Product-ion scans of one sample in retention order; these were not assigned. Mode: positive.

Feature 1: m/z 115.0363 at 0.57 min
strong (>30%): 56.965 115.037
medium (5-30%): 58.066 84.015 93.020
weak (<5%): 70.065 87.092 95.017

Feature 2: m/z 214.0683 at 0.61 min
strong (>30%): 96.922 98.919
medium (5-30%): 80.948 141.000 214.069
weak (<5%): 158.027

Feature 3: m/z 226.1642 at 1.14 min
strong (>30%): 184.948 197.013 207.056
medium (5-30%): 105.033 152.987 155.914 164.985 179.003 223.075 224.079

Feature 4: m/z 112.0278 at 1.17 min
strong (>30%): 84.015 93.020
medium (5-30%): 56.965 75.010 90.015
weak (<5%): 57.034 99.020

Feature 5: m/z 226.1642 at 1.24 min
strong (>30%): 184.948 197.013
medium (5-30%): 95.086 139.872 152.987 164.985 166.985 179.001 207.055 223.076

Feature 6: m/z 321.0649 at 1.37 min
strong (>30%): 221.011 229.018 246.979
medium (5-30%): 199.008 203.000 211.007 221.086 228.967
weak (<5%): 149.012 247.075

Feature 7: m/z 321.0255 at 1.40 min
strong (>30%): 221.011 229.018
medium (5-30%): 199.008 203.000 211.008 221.087 228.971 246.979
weak (<5%): 244.027

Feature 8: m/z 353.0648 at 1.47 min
strong (>30%): 135.023 153.034 235.025 253.049
medium (5-30%): 178.999 222.018 223.076
weak (<5%): 211.056 315.101 333.111

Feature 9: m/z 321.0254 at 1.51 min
strong (>30%): 221.011 221.087 229.018
medium (5-30%): 164.985 191.000 199.008 203.000 203.076 228.968 246.979

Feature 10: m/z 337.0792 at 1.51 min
strong (>30%): 219.054 237.064
medium (5-30%): 163.028 164.985 218.995 319.070
weak (<5%): 191.000 237.006 245.099

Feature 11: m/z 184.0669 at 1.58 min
strong (>30%): 119.036
medium (5-30%): 110.031 112.028 113.964 128.041 131.974 137.079 141.959 159.969 184.068

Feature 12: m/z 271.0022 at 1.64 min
strong (>30%): 235.026 253.037
medium (5-30%): 164.985 179.000
weak (<5%): 233.010 271.003

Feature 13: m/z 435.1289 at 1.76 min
strong (>30%): 219.054 237.064 255.030
medium (5-30%): 126.055 273.041 399.153
weak (<5%): 198.076 260.080

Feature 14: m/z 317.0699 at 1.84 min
strong (>30%): 243.034 317.071
medium (5-30%): 187.008 219.054 225.023 237.064 242.038 269.050
weak (<5%): 168.998 235.026

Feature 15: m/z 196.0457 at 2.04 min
strong (>30%): 113.964 131.974
medium (5-30%): 109.959 112.991 128.053 131.002 132.048 149.012 154.982 155.030

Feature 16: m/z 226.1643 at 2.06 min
strong (>30%): 180.065 184.948 209.044
medium (5-30%): 143.919 161.929 162.055 163.039 164.984 197.013 208.060

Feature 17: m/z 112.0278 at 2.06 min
strong (>30%): 84.015 93.020
medium (5-30%): 56.965 75.010 90.015 99.020

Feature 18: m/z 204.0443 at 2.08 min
strong (>30%): 145.008 163.018 181.029
medium (5-30%): 81.000 124.112 133.007 151.018
weak (<5%): 162.031

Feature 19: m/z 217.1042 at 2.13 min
strong (>30%): 72.081
medium (5-30%): 149.012 151.937 177.007 217.104
weak (<5%): 55.055 118.086 131.002 133.927 167.023

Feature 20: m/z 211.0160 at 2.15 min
strong (>30%): 146.974 169.990
medium (5-30%): 111.984 113.964 135.023 136.027 164.071 164.985 174.042 188.001

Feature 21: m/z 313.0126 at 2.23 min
strong (>30%): 277.037
medium (5-30%): 102.037 150.021 164.985 191.000 203.000 239.959
weak (<5%): 213.123 275.021

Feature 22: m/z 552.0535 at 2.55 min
strong (>30%): 228.036 262.042 332.962
medium (5-30%): 158.996 177.007 244.032 246.047 320.029 350.972 460.008

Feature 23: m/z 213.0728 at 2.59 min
strong (>30%): 131.002 149.012 213.073
medium (5-30%): 56.965 112.991 131.930 148.969 149.940 167.023 172.028

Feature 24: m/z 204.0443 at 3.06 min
strong (>30%): 145.008 163.018 181.029
medium (5-30%): 121.958 151.018
weak (<5%): 133.007 139.982 162.031

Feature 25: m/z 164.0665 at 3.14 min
strong (>30%): 100.024 118.035
medium (5-30%): 82.014 105.033 115.087 121.958 123.040 123.955 149.012
weak (<5%): 141.051

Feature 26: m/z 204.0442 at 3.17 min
strong (>30%): 145.008 163.018 181.029
medium (5-30%): 121.958 151.018 176.070
weak (<5%): 133.007 139.982 162.031

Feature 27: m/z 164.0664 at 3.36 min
strong (>30%): 100.024 118.035
medium (5-30%): 82.014 105.033 115.087 121.958 123.040 123.955 149.012
weak (<5%): 141.051

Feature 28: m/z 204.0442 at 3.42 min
strong (>30%): 145.008 163.018 181.029
medium (5-30%): 121.958 151.018
weak (<5%): 133.007 139.982 162.031

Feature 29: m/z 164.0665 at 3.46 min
strong (>30%): 100.024 118.035
medium (5-30%): 82.014 105.033 115.087 121.958 123.040 123.955 149.012
weak (<5%): 141.051

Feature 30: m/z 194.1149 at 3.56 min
strong (>30%): 194.117
medium (5-30%): 58.065 107.960 108.961 109.959 111.968 129.979 131.002 135.044 149.012

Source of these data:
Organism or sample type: Nasua nasua
Instrument: Q Exactive
Material: feces
Extract: 50% methanol
Method: LC-MS/MS, Q Exactive, DDA
Title: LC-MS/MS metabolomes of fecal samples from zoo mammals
